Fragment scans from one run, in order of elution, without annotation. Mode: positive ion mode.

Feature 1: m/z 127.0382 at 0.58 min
84.958 | 100%; 127.040 | 47%; 84.079 | 7%; 120.980 | 7%; 104.966 | 7%;
116.968 | 6%

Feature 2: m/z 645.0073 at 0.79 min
645.011 | 100%; 225.958 | 27%; 385.925 | 25%; 495.007 | 25%; 571.520 | 23%;
570.524 | 22%; 400.886 | 20%; 485.730 | 19%; 179.010 | 18%; 444.448 | 18%

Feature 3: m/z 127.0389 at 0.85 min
127.039 | 100%; 84.959 | 52%; 124.035 | 7%; 116.971 | 6%; 82.063 | 5%;
81.035 | 4%; 102.967 | 4%; 120.961 | 4%; 85.963 | 4%

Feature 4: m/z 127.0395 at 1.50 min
127.038 | 100%; 84.959 | 99%; 120.979 | 7%; 83.085 | 6%; 84.043 | 6%;
82.015 | 6%; 109.013 | 5%; 85.960 | 4%; 110.061 | 4%

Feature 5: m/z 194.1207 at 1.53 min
194.117 | 100%; 135.044 | 17%; 133.009 | 9%; 182.035 | 8%; 172.087 | 8%;
176.111 | 7%; 188.977 | 6%; 118.026 | 6%; 183.027 | 6%; 84.957 | 5%

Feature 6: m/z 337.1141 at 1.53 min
238.978 | 100%; 302.843 | 64%; 316.336 | 61%; 269.932 | 59%; 335.174 | 57%;
334.983 | 55%; 145.088 | 50%; 217.057 | 50%; 224.958 | 50%; 266.894 | 50%

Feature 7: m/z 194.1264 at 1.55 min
135.045 | 100%; 154.943 | 33%; 188.969 | 28%; 79.053 | 27%; 136.935 | 26%;
99.984 | 24%; 166.042 | 22%; 126.967 | 20%; 138.064 | 20%

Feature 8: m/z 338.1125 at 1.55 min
338.108 | 100%; 331.212 | 23%; 153.130 | 21%; 223.072 | 12%; 193.080 | 12%;
246.952 | 11%; 283.958 | 10%; 335.207 | 10%; 141.129 | 10%; 293.219 | 10%

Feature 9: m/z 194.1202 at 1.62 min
194.118 | 100%; 135.045 | 49%; 184.044 | 12%; 112.988 | 12%; 170.066 | 10%;
127.041 | 10%; 177.071 | 9%; 170.972 | 9%; 190.967 | 9%; 176.975 | 9%

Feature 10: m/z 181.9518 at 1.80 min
159.971 | 100%; 141.958 | 28%; 170.034 | 17%; 115.979 | 16%; 113.962 | 15%;
177.985 | 14%; 131.974 | 14%; 176.980 | 13%; 102.975 | 13%; 147.984 | 8%

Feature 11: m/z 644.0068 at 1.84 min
644.009 | 100%; 495.391 | 14%; 438.972 | 13%; 510.858 | 11%; 557.807 | 11%;
372.864 | 10%; 361.222 | 10%; 613.921 | 10%; 641.006 | 9%; 219.016 | 8%

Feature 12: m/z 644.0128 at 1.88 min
644.010 | 100%; 281.991 | 13%; 291.953 | 11%; 640.995 | 11%; 602.012 | 10%;
534.972 | 10%; 554.736 | 9%; 335.181 | 8%; 343.065 | 8%; 586.398 | 8%

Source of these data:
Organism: Homo sapiens
MS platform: impact
Run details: time: day 24; material: feces; method: C18 reverse phase, ESI positive, Maxis Impact HD; clinical group: healthy; extract: ethanol-water (9:1)
Title: Malawi Legume Study
